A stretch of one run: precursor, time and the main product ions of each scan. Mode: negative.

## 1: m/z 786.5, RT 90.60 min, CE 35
279.4 3
283.3 6
415.2 3
417.3 4
419.4 15
437.3 4
699.4 100

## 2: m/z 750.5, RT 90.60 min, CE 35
689.7 43
690.5 100

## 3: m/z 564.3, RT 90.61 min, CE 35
504.3 100

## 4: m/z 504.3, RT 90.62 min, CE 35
224.1 2
279.3 100

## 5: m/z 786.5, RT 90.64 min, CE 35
279.3 3
283.3 7
415.4 4
417.3 5
419.3 14
437.3 4
699.4 100

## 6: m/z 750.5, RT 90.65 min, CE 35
689.7 30
690.5 100

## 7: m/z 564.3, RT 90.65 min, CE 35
504.4 100
505.3 8

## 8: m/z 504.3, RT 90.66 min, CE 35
224.1 2
279.3 100

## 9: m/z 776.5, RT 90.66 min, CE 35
687.5 3
689.5 2
716.6 28
717.6 100

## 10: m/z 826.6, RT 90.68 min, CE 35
766.5 100

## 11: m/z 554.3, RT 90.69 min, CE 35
504.3 100

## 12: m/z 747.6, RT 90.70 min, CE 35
661.3 2
687.6 14
688.7 100

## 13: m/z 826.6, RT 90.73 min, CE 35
766.4 100

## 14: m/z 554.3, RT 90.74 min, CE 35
504.4 100

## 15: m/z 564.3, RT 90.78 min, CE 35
504.3 100

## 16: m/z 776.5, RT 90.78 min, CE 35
688.6 4
716.4 100

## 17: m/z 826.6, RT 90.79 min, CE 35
766.5 100

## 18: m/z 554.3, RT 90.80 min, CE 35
504.3 100

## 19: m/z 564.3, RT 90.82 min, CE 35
504.3 100

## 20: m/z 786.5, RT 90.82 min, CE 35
279.3 3
281.3 3
283.3 7
284.3 2
415.3 6
417.3 6
418.4 3
419.3 15
420.3 5
437.3 4
699.5 100
700.4 62

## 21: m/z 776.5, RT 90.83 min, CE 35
688.5 4
716.4 100

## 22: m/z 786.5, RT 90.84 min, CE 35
279.3 2
282.5 2
283.3 5
284.4 4
415.3 3
416.2 3
417.3 3
418.4 6
419.3 8
420.4 11
421.4 4
437.3 3
438.2 3
458.2 3
508.4 2
699.6 15
700.4 100
701.4 54
728.4 5

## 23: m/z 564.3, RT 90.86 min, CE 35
504.3 100

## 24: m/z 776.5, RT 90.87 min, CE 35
688.5 3
716.5 100

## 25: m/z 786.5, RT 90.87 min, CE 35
279.4 3
281.4 3
283.3 7
415.3 3
417.3 4
419.3 14
420.3 4
437.4 4
699.5 100
700.5 40

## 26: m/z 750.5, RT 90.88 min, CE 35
690.7 17
691.6 100

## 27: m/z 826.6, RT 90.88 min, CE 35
766.5 100
767.5 79

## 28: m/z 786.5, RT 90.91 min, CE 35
279.3 3
281.4 2
283.3 7
415.4 6
417.3 5
419.3 16
420.4 4
437.3 4
699.5 100
700.4 45

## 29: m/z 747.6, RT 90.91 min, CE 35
687.6 100

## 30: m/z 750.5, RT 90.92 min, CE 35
690.7 28
691.5 100

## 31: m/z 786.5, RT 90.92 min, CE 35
279.3 2
283.3 5
284.3 6
285.4 2
415.2 3
416.3 4
417.2 5
418.3 3
419.4 14
420.4 10
421.3 6
437.3 4
438.3 4
439.4 2
700.3 100
701.5 92
728.4 5

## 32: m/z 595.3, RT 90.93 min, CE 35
223.1 23
241.1 68
259.1 2
279.2 37
315.1 100
333.2 16
357.2 9
415.4 7
481.8 4
487.4 3
503.3 8
504.4 46
505.4 10
531.1 9
550.1 4
551.4 3
555.9 3
557.1 3
559.6 4
577.0 9
577.6 6

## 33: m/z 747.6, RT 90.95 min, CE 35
687.6 100

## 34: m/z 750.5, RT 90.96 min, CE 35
690.5 45
691.5 100

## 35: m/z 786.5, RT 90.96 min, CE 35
283.3 4
284.4 4
415.3 3
416.3 2
417.3 3
418.3 4
419.3 10
420.3 10
421.3 4
438.4 3
699.6 19
700.4 100
701.4 42
728.5 3

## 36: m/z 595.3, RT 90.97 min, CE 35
223.1 34
241.1 71
259.2 4
279.2 30
315.1 100
325.4 4
333.2 13
357.6 2
374.3 4
415.3 6
503.4 8
504.5 41
505.4 13
515.9 5
531.0 18
533.1 3
558.5 4
559.7 2
577.5 12

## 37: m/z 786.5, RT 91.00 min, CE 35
279.3 3
281.4 2
283.4 7
415.3 4
417.3 4
419.4 16
437.4 5
699.4 100

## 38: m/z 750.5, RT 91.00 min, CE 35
689.8 43
690.5 100

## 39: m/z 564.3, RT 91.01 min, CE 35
504.4 100
505.3 29

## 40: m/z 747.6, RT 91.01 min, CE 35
687.6 100

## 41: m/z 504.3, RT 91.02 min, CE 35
224.1 3
279.3 100

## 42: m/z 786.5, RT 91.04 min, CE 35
279.3 3
281.4 3
283.4 6
415.3 3
417.3 5
419.3 14
437.4 5
699.4 100

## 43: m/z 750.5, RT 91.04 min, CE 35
689.7 33
690.5 100

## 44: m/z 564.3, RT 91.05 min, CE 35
504.3 100
505.3 9

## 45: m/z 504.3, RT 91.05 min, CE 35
279.2 100

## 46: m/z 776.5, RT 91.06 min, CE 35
689.4 2
716.5 36
717.5 100

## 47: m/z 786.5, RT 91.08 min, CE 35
279.3 3
283.3 8
415.4 4
417.3 5
419.3 15
437.3 5
699.4 100

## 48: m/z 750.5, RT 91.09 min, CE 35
689.8 35
690.5 100

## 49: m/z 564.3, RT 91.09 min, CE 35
504.4 100
505.3 9

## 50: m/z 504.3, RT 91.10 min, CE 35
224.1 3
279.2 100

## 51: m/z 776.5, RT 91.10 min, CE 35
687.6 3
716.7 24
717.6 100

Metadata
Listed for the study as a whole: food metagenome, blank sample
Mass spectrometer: LTQ-FT (Thermo Fisher Scientific)
Sample: food: Bread; organism: food metagenome
Title: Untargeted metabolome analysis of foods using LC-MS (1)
